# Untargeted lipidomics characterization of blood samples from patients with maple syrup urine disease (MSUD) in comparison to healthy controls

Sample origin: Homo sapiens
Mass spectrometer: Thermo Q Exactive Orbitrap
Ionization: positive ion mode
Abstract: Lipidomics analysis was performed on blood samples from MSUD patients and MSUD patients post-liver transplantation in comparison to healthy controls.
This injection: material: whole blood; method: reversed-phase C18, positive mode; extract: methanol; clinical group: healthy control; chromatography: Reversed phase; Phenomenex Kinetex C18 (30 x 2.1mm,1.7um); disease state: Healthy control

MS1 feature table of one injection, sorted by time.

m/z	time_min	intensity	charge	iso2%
137.1073	0.76	1.5e4	-	-
396.3106	0.78	8.8e4	-	-
736.1355	0.78	3.6e4	1	-
627.1691	0.78	2.9e4	-	-
571.2862	0.78	1.8e4	-	-
382.2947	0.78	1.6e4	-	-
1269.3037	0.78	1.6e4	-	-
265.1432	0.78	1.5e4	-	-
139.9879	0.78	1.2e4	-	-
297.0825	0.78	1.2e4	-	-
907.2589	0.78	1.2e4	-	-
298.1871	0.80	2.0e4	-	-
752.1095	0.80	1.8e4	-	-
1253.3265	0.80	1.4e4	-	-
672.1422	0.80	1.3e4	-	-
633.1779	0.80	1.2e4	-	-
638.1585	0.80	1.2e4	-	-
210.1125	0.80	1.0e4	-	-
657.2028	0.82	2.0e5	1	11
714.1535	0.82	1.7e5	1	14
698.1793	0.82	1.6e5	1	13
1231.3461	0.82	8.2e4	1	43
563.2653	0.82	4.7e4	-	-
484.2542	0.82	3.9e4	-	-
522.2825	0.82	3.6e4	-	-
361.2734	0.82	3.1e4	-	-
508.3999	0.82	2.4e4	-	-
373.1207	0.82	2.3e4	-	-
712.1571	0.82	1.1e4	-	-
570.2824	0.84	4.7e4	-	-
1249.3573	0.84	3.2e4	1	-
720.1616	0.84	1.6e4	-	-
655.2076	0.84	1.4e4	-	-
696.1840	0.84	1.2e4	-	-
522.2381	0.86	3.0e4	-	-
482.3840	0.86	2.9e4	-	-
244.1028	0.86	2.8e4	-	-
206.0773	0.86	2.7e4	-	-
251.1272	0.86	2.5e4	-	-
460.2936	0.86	2.3e4	-	-
369.3513	0.86	2.2e4	-	-
463.2119	0.86	2.0e4	-	-
227.1060	0.86	2.0e4	-	-
233.1493	0.86	1.3e4	-	-
166.0975	0.86	1.3e4	-	-
698.2139	0.86	1.2e4	-	-
700.2530	0.86	1.1e4	-	-
300.2018	0.86	9.6e3	-	-
621.3028	0.89	8.8e4	1	-
603.2928	0.89	7.7e4	-	-
638.3296	0.89	6.4e4	-	-
304.2996	0.89	6.4e4	-	-
597.3031	0.89	4.2e4	-	-
465.3577	0.89	2.9e4	-	-
627.6682	0.89	2.3e4	-	-
139.0865	0.89	2.2e4	-	-
451.1642	0.89	1.9e4	-	-
485.3836	0.89	1.3e4	-	-
183.0979	0.89	1.3e4	-	-
141.0909	0.89	1.1e4	-	-
252.1887	0.89	1.0e4	-	-
761.2193	0.89	9.6e3	-	-
422.3260	0.91	1.3e5	1	-
227.2229	0.91	1.2e5	-	-
230.2478	0.91	1.1e5	1	-
572.2981	0.91	5.1e4	-	-
679.2424	0.91	1.9e4	-	-
136.0757	0.93	9.6e3	-	-
542.2068	0.95	2.3e4	-	-
237.1847	0.95	2.3e4	-	-
408.3105	0.95	1.7e4	-	-
213.1123	0.95	1.4e4	-	-
150.0913	0.95	1.4e4	-	-
156.1020	0.95	1.2e4	-	-
275.2774	0.95	1.0e4	-	-
165.0509	0.97	1.3e5	-	-
337.2736	0.97	2.7e4	-	-
246.1334	0.97	2.4e4	-	-
167.0484	0.97	2.2e4	-	-
221.1536	0.97	2.1e4	-	-
439.3415	0.97	1.1e4	-	-
264.2685	0.99	2.0e5	1	-
225.1081	0.99	1.3e5	-	-
506.2643	0.99	9.9e4	-	-
490.2900	0.99	7.4e4	-	-
402.2378	0.99	7.3e4	-	-
362.2451	0.99	6.5e4	-	-
548.2981	0.99	4.6e4	-	-
418.2116	0.99	4.3e4	-	-
254.2478	0.99	2.1e4	-	-
228.2264	0.99	1.8e4	-	-
187.0965	0.99	9.2e3	-	-
478.3212	1.02	4.1e4	-	-
459.2504	1.02	2.4e4	-	-
449.3623	1.02	2.4e4	-	-
687.2020	1.02	1.5e4	-	-
282.2789	1.02	1.3e4	-	-
182.1904	1.02	1.1e4	-	-
226.1801	1.02	1.1e4	-	-
224.1280	1.02	1.0e4	-	-
251.1641	1.02	9.4e3	-	-
387.1362	1.04	2.2e4	-	-
344.2794	1.04	1.6e4	-	-
269.1746	1.04	1.4e4	-	-
227.1641	1.04	1.2e4	-	-
185.1536	1.04	1.1e4	-	-
384.2954	1.04	1.0e4	-	-
302.0194	1.04	1.0e4	-	-
476.2771	1.06	7.3e4	1	-
500.2768	1.06	6.7e4	-	-
344.2271	1.06	1.9e4	-	-
171.1570	1.06	1.1e4	-	-
467.3732	1.08	7.0e4	1	-
498.2824	1.08	4.5e4	-	-
397.2009	1.08	4.1e4	-	-
202.0923	1.08	3.2e4	-	-
573.3022	1.08	2.5e4	-	-
214.2528	1.08	1.8e4	-	-
485.4026	1.08	1.3e4	-	-
169.1223	1.08	1.1e4	-	-
241.1433	1.08	1.1e4	-	-
628.1945	1.10	1.4e4	-	-
299.1100	1.10	1.3e4	-	-
274.2011	1.10	1.1e4	-	-
283.1750	1.10	1.1e4	-	-
516.3061	1.12	1.0e5	-	-
532.2798	1.12	9.4e4	-	-
386.3262	1.12	7.2e4	-	-
280.2634	1.12	3.5e4	-	-
404.2535	1.12	3.4e4	-	-
298.2739	1.12	3.4e4	-	-
209.1535	1.12	1.5e4	-	-
165.0911	1.12	1.3e4	-	-
153.0661	1.12	1.2e4	-	-
225.1484	1.12	1.2e4	-	-
226.1436	1.12	1.2e4	-	-
574.3136	1.15	9.4e4	1	-
134.1176	1.15	1.2e4	-	-
524.2980	1.17	2.1e5	1	-
452.2766	1.17	9.1e4	-	-
462.2974	1.17	5.8e4	-	-
298.3465	1.17	3.8e4	-	-
599.3186	1.17	3.7e4	-	-
501.3933	1.17	2.7e4	-	-
536.4302	1.17	2.1e4	-	-
246.1372	1.17	1.2e4	-	-
606.2953	1.19	8.3e4	-	-
484.3992	1.19	5.5e4	-	-
537.4137	1.19	4.5e4	-	-
303.2315	1.19	1.8e4	-	-
225.1848	1.19	1.1e4	-	-
590.3212	1.21	7.0e4	-	-
412.3412	1.23	1.3e5	-	-
734.2491	1.23	1.1e5	-	-
337.2731	1.23	6.9e4	-	-
361.2730	1.23	5.7e4	-	-
172.1524	1.23	4.9e4	-	-
462.3560	1.23	4.4e4	-	-
678.4768	1.23	3.4e4	-	-
360.2561	1.23	2.2e4	-	-
508.3996	1.23	2.1e4	-	-
760.2219	1.23	2.1e4	-	-
162.0760	1.23	2.1e4	-	-
981.2771	1.23	2.1e4	-	-
208.1332	1.23	1.8e4	-	-
246.2426	1.23	1.8e4	-	-
209.2011	1.23	1.7e4	-	-
167.1178	1.23	1.6e4	-	-
772.2730	1.23	1.6e4	-	-
486.3555	1.23	1.5e4	-	-
906.2578	1.23	1.5e4	-	-
167.0339	1.23	1.4e4	-	-
286.2738	1.23	1.4e4	-	-
352.3207	1.23	1.4e4	-	-
674.2312	1.25	1.1e5	1	-
274.2736	1.25	8.2e4	1	-
130.0828	1.25	6.4e4	-	-
640.2984	1.25	5.0e4	-	-
339.2891	1.25	3.7e4	-	-
590.4264	1.25	3.5e4	-	-
634.4525	1.25	3.3e4	-	-
301.2370	1.25	2.2e4	-	-
244.1539	1.25	2.1e4	-	-
290.1594	1.25	1.9e4	-	-
763.3015	1.25	1.9e4	-	-
218.1078	1.25	1.8e4	-	-
699.2542	1.25	1.8e4	-	-
310.2221	1.25	1.7e4	-	-
228.1593	1.25	1.7e4	-	-
202.1287	1.25	1.7e4	-	-
200.1644	1.25	1.6e4	-	-
210.1124	1.25	1.6e4	-	-
196.1260	1.25	1.3e4	-	-
128.0707	1.25	1.2e4	-	-
524.2742	1.28	1.2e5	-	-
540.2475	1.28	4.6e4	-	-
297.0820	1.28	4.1e4	-	-
546.3980	1.28	3.4e4	-	-
451.3782	1.28	2.6e4	-	-
315.1222	1.28	1.5e4	-	-
313.2358	1.28	1.5e4	-	-
142.0498	1.28	1.4e4	-	-
332.3305	1.30	1.4e5	1	-
500.2740	1.30	1.2e5	-	-
186.0794	1.30	3.4e4	-	-
732.5458	1.30	2.7e4	-	-
508.3390	1.32	2.3e5	1	-
313.1430	1.32	9.6e4	1	-
644.4929	1.32	7.4e4	1	-
154.1419	1.32	6.0e4	-	-
455.3722	1.32	4.3e4	-	-
688.5190	1.32	3.8e4	-	-
966.6909	1.32	2.0e4	-	-
316.2116	1.32	2.0e4	-	-
241.1795	1.32	1.9e4	-	-
980.2765	1.32	1.7e4	-	-
449.3366	1.32	1.7e4	-	-
580.4149	1.32	1.6e4	-	-
184.0734	1.34	2.1e5	-	-
184.0818	1.34	2.1e5	-	-
152.0472	1.34	1.5e5	-	-
267.1716	1.34	1.4e5	1	-
157.1699	1.34	1.1e5	-	-
600.4669	1.34	1.1e5	-	-
149.0233	1.34	7.8e4	-	-
210.1002	1.34	5.7e4	-	-
269.2471	1.34	5.5e4	-	-
163.0752	1.34	4.7e4	-	-
399.2501	1.34	4.1e4	-	-
205.0859	1.34	3.5e4	-	-
343.1537	1.34	3.2e4	-	-
230.1750	1.34	2.8e4	-	-
299.2575	1.34	2.6e4	-	-
922.6652	1.34	2.5e4	-	-
281.2470	1.34	2.5e4	-	-
181.0284	1.34	2.4e4	-	-
271.2264	1.34	2.2e4	-	-
394.3015	1.34	2.1e4	-	-
315.1777	1.34	2.1e4	-	-
253.1431	1.34	2.0e4	-	-
558.4019	1.34	2.0e4	-	-
271.1525	1.34	2.0e4	-	-
180.1018	1.34	2.0e4	-	-
237.1483	1.34	1.9e4	-	-
237.1694	1.34	1.9e4	-	-
510.4152	1.34	1.9e4	-	-
982.2758	1.34	1.8e4	-	-
326.2534	1.34	1.8e4	-	-
416.3730	1.34	1.7e4	-	-
478.3883	1.34	1.7e4	-	-
262.1647	1.34	1.6e4	-	-
613.1825	1.34	1.6e4	-	-
186.1488	1.34	1.6e4	-	-
139.9876	1.34	1.5e4	-	-
212.1278	1.34	1.5e4	-	-
209.1172	1.34	1.3e4	-	-
556.4398	1.36	9.9e4	-	-
568.3366	1.38	1.6e5	-	-
584.3092	1.38	1.0e5	-	-
493.3877	1.38	4.5e4	-	-
235.1691	1.38	1.6e4	-	-
578.3277	1.41	1.5e5	-	-
512.4148	1.41	1.0e5	-	-
277.1754	1.41	8.6e4	-	-
258.2787	1.41	6.9e4	-	-
519.4030	1.41	6.9e4	-	-
834.6130	1.41	5.4e4	-	-
878.6388	1.41	4.8e4	1	-
514.3750	1.41	4.4e4	-	-
604.4066	1.41	3.9e4	-	-
403.2318	1.41	3.4e4	-	-
239.1276	1.41	3.4e4	-	-
286.2374	1.41	3.3e4	-	-
833.2386	1.41	3.2e4	-	-
193.1434	1.41	2.9e4	-	-
269.2108	1.41	2.9e4	-	-
1057.2930	1.41	2.6e4	-	-
212.0972	1.41	2.4e4	-	-
232.1542	1.41	2.1e4	-	-
141.0908	1.41	1.8e4	-	-
172.1153	1.41	1.4e4	-	-
282.2785	1.43	2.5e5	1	-
600.3240	1.43	2.5e5	-	-
448.3380	1.43	2.1e5	-	-
616.2975	1.43	1.7e5	-	-
464.3125	1.43	1.2e5	-	-
468.3885	1.43	1.2e5	-	-
790.5873	1.43	8.5e4	1	-
540.3020	1.43	6.5e4	-	-
369.1241	1.43	5.1e4	-	-
536.3881	1.43	4.4e4	-	-
368.2638	1.43	3.6e4	-	-
536.4295	1.43	3.5e4	-	-
199.0011	1.43	3.0e4	-	-
196.1330	1.43	3.0e4	-	-
287.1463	1.43	2.6e4	-	-
197.1171	1.43	2.3e4	-	-
638.2782	1.43	2.3e4	-	-
245.1411	1.43	2.2e4	-	-
167.1066	1.43	2.2e4	-	-
183.0614	1.43	1.8e4	-	-
243.1589	1.43	1.8e4	-	-
179.1540	1.43	1.7e4	-	-
308.2792	1.43	1.6e4	-	-
341.3043	1.45	1.1e5	-	-
462.2965	1.45	8.6e4	-	-
288.1802	1.45	2.4e4	-	-
199.1327	1.45	2.2e4	-	-
193.1222	1.45	2.1e4	-	-
272.2581	1.45	2.0e4	-	-
253.1798	1.45	1.8e4	-	-
221.1534	1.45	1.7e4	-	-
368.2914	1.45	1.5e4	-	-
263.1336	1.45	1.4e4	-	-
476.2739	1.47	2.4e5	-	-
284.3306	1.47	2.1e5	1	-
313.2730	1.47	1.2e5	-	-
165.0509	1.47	9.7e4	-	-
424.3627	1.47	6.8e4	-	-
491.3716	1.47	6.5e4	-	-
747.5640	1.47	5.2e4	-	-
679.4374	1.47	2.9e4	-	-
538.4463	1.47	2.8e4	-	-
185.0822	1.47	2.4e4	-	-
835.6163	1.47	2.3e4	-	-
438.3571	1.47	2.0e4	-	-
186.1487	1.47	1.8e4	-	-
658.5088	1.49	2.5e5	1	10
402.3571	1.49	2.2e5	1	-
539.4298	1.49	2.0e5	1	-
244.1392	1.49	1.9e5	-	-
702.5350	1.49	1.8e5	1	-
339.2887	1.49	1.5e5	-	-
194.1175	1.49	1.0e5	-	-
556.4582	1.49	9.5e4	-	-
154.0443	1.49	4.9e4	-	-
151.0965	1.49	4.5e4	-	-
311.2941	1.49	4.4e4	-	-
223.1691	1.49	4.4e4	-	-
503.4089	1.49	4.0e4	-	-
421.2244	1.49	3.3e4	-	-
538.1628	1.49	2.6e4	-	-
290.2686	1.49	2.6e4	-	-
170.1731	1.49	1.6e4	-	-
228.1593	1.49	1.5e4	-	-
540.3654	1.51	2.2e5	-	-
302.3049	1.51	1.5e5	1	-
326.3776	1.51	1.1e5	1	-
636.1031	1.51	7.1e4	-	-
327.0078	1.51	6.9e4	-	-
176.1393	1.51	5.3e4	-	-
561.4119	1.51	3.8e4	-	-
380.3366	1.51	3.5e4	-	-
391.3539	1.51	2.0e4	-	-
699.1819	1.51	1.8e4	-	-
173.0920	1.51	1.8e4	-	-
502.2899	1.53	1.7e5	1	-
207.1590	1.53	4.8e4	-	-
591.3861	1.53	3.0e4	-	-
635.4118	1.53	2.8e4	-	-
242.2839	1.53	2.1e4	-	-
378.3293	1.53	1.6e4	-	-
464.3729	1.56	8.4e4	1	-
503.3337	1.56	4.9e4	-	-
146.0811	1.56	3.0e4	-	-
476.3575	1.56	2.8e4	-	-
342.3364	1.56	2.4e4	-	-
504.3421	1.58	2.1e5	-	-
371.2553	1.58	3.4e4	-	-
532.3371	1.60	2.4e5	-	-
563.4282	1.60	1.6e5	-	-
440.3728	1.60	1.0e5	-	-
548.3118	1.60	9.9e4	-	-
140.0682	1.60	9.2e4	-	-
557.4578	1.60	7.0e4	-	-
336.3259	1.60	6.9e4	-	-
173.0782	1.60	5.1e4	-	-
402.3211	1.60	4.9e4	-	-
463.1302	1.60	4.1e4	-	-
517.3874	1.60	3.9e4	-	-
302.1959	1.60	2.8e4	-	-
445.2329	1.60	2.4e4	-	-
432.2379	1.60	1.8e4	-	-
385.2941	1.60	1.7e4	-	-
262.1647	1.60	1.7e4	-	-
506.3605	1.62	2.4e5	1	-
650.4387	1.62	2.2e5	1	-
541.4475	1.62	6.8e4	-	-
415.2817	1.62	4.3e4	-	-
459.3078	1.62	4.0e4	-	-
417.3360	1.62	3.6e4	-	-
421.3517	1.62	2.9e4	-	-
480.1573	1.62	2.8e4	-	-
430.3894	1.62	2.3e4	-	-
464.2930	1.62	1.8e4	-	-
468.3086	1.64	1.6e5	-	-
610.5037	1.64	1.2e5	1	-
506.3241	1.64	1.2e5	-	-
495.4040	1.64	8.6e4	1	-
379.2375	1.64	7.3e4	-	-
